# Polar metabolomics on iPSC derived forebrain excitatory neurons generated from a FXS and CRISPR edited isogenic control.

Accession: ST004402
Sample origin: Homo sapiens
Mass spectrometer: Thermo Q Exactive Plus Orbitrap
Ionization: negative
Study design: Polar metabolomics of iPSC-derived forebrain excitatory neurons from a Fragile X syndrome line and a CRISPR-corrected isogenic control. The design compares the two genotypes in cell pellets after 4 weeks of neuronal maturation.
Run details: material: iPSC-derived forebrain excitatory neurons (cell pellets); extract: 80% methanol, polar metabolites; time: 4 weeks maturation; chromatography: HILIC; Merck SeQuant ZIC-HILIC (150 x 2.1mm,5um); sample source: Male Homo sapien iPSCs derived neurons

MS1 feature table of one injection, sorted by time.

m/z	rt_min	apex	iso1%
126.019	10.51	5.0e4	-
123.038	10.51	4.9e4	-
135.049	10.51	4.6e4	-
127.014	10.51	4.5e4	-
231.100	10.51	4.4e4	-
242.068	10.51	4.3e4	-
268.096	10.51	4.2e4	-
221.104	10.51	4.2e4	-
215.057	10.51	4.2e4	-
256.095	10.51	4.2e4	-
254.105	10.51	4.1e4	-
229.073	10.51	4.1e4	-
234.099	10.51	4.0e4	-
256.084	10.51	4.0e4	-
238.084	10.51	3.8e4	-
270.111	10.51	3.8e4	-
158.081	10.51	3.7e4	-
244.120	10.51	3.7e4	-
185.118	10.51	3.6e4	-
220.084	10.51	3.6e4	-
224.057	10.51	3.5e4	-
232.979	10.54	4.8e4	-
209.030	10.56	9.6e4	-
219.562	10.56	7.5e4	-
74.992	10.56	7.2e4	-
165.018	10.56	4.3e4	-
149.008	10.58	1.8e5	-
184.985	10.60	2.2e5	-
440.133	10.60	8.8e4	24
271.057	10.61	1.9e5	10
199.969	10.63	6.3e4	-
352.089	10.63	6.0e4	-
434.864	10.65	1.1e5	-
96.965	10.65	7.9e4	-
532.843	10.65	5.9e4	-
314.881	10.65	5.5e4	-
135.970	10.65	4.8e4	-
196.950	10.65	4.7e4	-
197.083	10.65	4.3e4	-
554.824	10.65	3.9e4	-
456.847	10.65	3.8e4	-
131.043	10.65	3.6e4	-
102.018	10.65	3.6e4	-
195.067	10.65	3.5e4	-
336.887	10.68	1.2e5	-
356.862	10.68	3.9e4	-
192.066	10.68	3.9e4	-
189.041	10.70	4.1e4	-
119.035	10.70	4.1e4	-
187.081	10.70	3.6e4	-
78.955	10.73	4.7e4	-
96.976	10.73	4.3e4	-
434.852	10.73	4.0e4	-
338.067	10.73	2.4e5	-
412.935	10.75	4.5e4	-
454.839	10.75	4.4e4	-
332.969	10.78	1.4e5	7
103.998	10.78	4.3e4	-
165.091	10.78	3.8e4	-
322.078	10.78	1.8e5	13
205.035	10.80	3.8e4	-
374.950	10.80	3.6e4	-
352.968	10.82	2.4e5	-
195.067	10.82	3.6e4	-
117.020	10.85	1.9e5	-
236.980	10.85	9.7e4	-
76.003	10.85	9.6e4	-
97.003	10.85	6.8e4	-
165.040	10.85	6.6e4	-
108.032	10.85	6.2e4	-
119.035	10.85	5.8e4	-
126.030	10.85	5.3e4	-
422.974	10.85	5.1e4	10
123.038	10.85	4.9e4	-
122.054	10.85	4.6e4	-
218.104	10.85	4.4e4	-
141.066	10.85	4.0e4	-
119.043	10.85	4.0e4	-
95.060	10.85	3.9e4	-
354.917	10.85	3.9e4	-
153.066	10.85	3.8e4	-
137.071	10.85	3.6e4	-
168.077	10.85	3.5e4	-
72.008	10.87	3.6e4	-
166.974	10.90	1.3e5	-
192.066	10.90	3.9e4	-
238.910	10.90	3.8e4	-
228.921	10.92	4.8e4	-
151.039	10.92	3.4e4	-
588.076	10.93	5.0e4	24
306.067	10.95	5.7e4	-
610.114	10.95	4.0e4	-
633.127	10.95	1.2e5	23
186.067	10.97	5.3e4	-
249.089	10.97	4.6e4	-
178.073	10.97	4.4e4	-
131.043	10.97	4.1e4	-
141.030	10.97	4.1e4	-
71.012	10.97	3.5e4	-
667.065	10.97	2.0e5	47
117.020	10.99	2.1e5	-
261.073	10.99	6.2e4	-
181.051	10.99	6.2e4	-
192.077	10.99	5.7e4	-
126.018	10.99	4.7e4	-
109.003	10.99	4.7e4	-
164.057	10.99	4.4e4	-
106.048	10.99	3.9e4	-
188.082	10.99	3.8e4	-
194.056	10.99	3.7e4	-
229.046	11.00	4.6e4	8
709.116	11.02	9.4e4	-
151.075	11.02	3.4e4	-
247.057	11.02	9.5e4	6
146.046	11.07	8.1e4	-
180.041	11.07	3.7e4	-
273.111	11.07	3.7e4	-
224.058	11.07	3.5e4	-
98.963	11.09	1.8e5	-
79.956	11.09	9.3e4	-
97.958	11.12	1.7e5	-
96.962	11.12	1.3e5	-
96.962	11.12	1.2e5	-
96.963	11.12	7.1e4	-
96.928	11.12	5.7e4	-
96.990	11.12	5.3e4	-
218.905	11.12	3.9e4	-
412.861	11.12	3.9e4	-
94.037	11.12	3.6e4	-
165.018	11.12	3.5e4	-
254.904	11.14	1.8e5	-
176.916	11.14	9.1e4	-
196.931	11.14	8.3e4	-
236.893	11.14	7.0e4	-
195.926	11.14	6.9e4	-
482.962	11.16	1.6e5	12
118.941	11.16	1.0e5	-
336.868	11.16	5.3e4	-
336.859	11.16	4.9e4	-
158.126	11.16	4.7e4	-
336.878	11.17	6.8e4	-
251.105	11.19	7.6e4	-
84.027	11.19	4.6e4	-
234.099	11.19	4.3e4	-
314.896	11.21	7.5e4	-
141.020	11.21	4.7e4	-
149.082	11.21	4.1e4	-
128.932	11.24	2.6e5	-
185.082	11.24	1.9e5	-
165.077	11.24	1.4e5	-
199.073	11.24	1.2e5	-
94.040	11.24	9.2e4	-
180.077	11.24	8.4e4	-
187.073	11.24	7.2e4	-
220.084	11.24	6.8e4	-
164.065	11.24	6.3e4	-
115.050	11.24	6.3e4	-
126.030	11.24	6.0e4	-
122.071	11.24	6.0e4	-
227.068	11.24	5.8e4	-
215.068	11.24	5.7e4	-
187.081	11.24	5.5e4	-
217.084	11.24	5.1e4	-
95.060	11.24	5.1e4	-
124.014	11.24	4.7e4	-
153.066	11.24	4.7e4	-
168.041	11.24	4.5e4	-
156.031	11.24	4.4e4	-
94.971	11.24	4.3e4	-
155.045	11.24	4.2e4	-
182.056	11.24	4.2e4	-
139.061	11.24	4.1e4	-
226.084	11.24	4.0e4	-
240.100	11.24	3.9e4	-
280.095	11.24	3.9e4	-
96.044	11.24	3.5e4	-
233.104	11.24	3.5e4	-
133.040	11.26	2.6e5	-
184.062	11.26	2.2e5	-
190.073	11.26	2.1e5	-
210.078	11.26	2.0e5	-
213.089	11.26	1.9e5	-
174.066	11.26	1.8e5	-
183.067	11.26	1.7e5	-
196.062	11.26	1.7e5	-
174.078	11.26	1.5e5	-
156.056	11.26	1.5e5	-
89.013	11.26	1.4e5	-
159.030	11.26	1.4e5	-
146.054	11.26	1.4e5	-
217.073	11.26	9.7e4	-
115.029	11.26	9.4e4	-
177.041	11.26	9.3e4	-
149.035	11.26	9.2e4	-
197.083	11.26	9.2e4	-
79.029	11.26	8.8e4	-
185.046	11.26	8.8e4	-
188.093	11.26	8.8e4	-
176.082	11.26	8.8e4	-
219.088	11.26	7.9e4	-
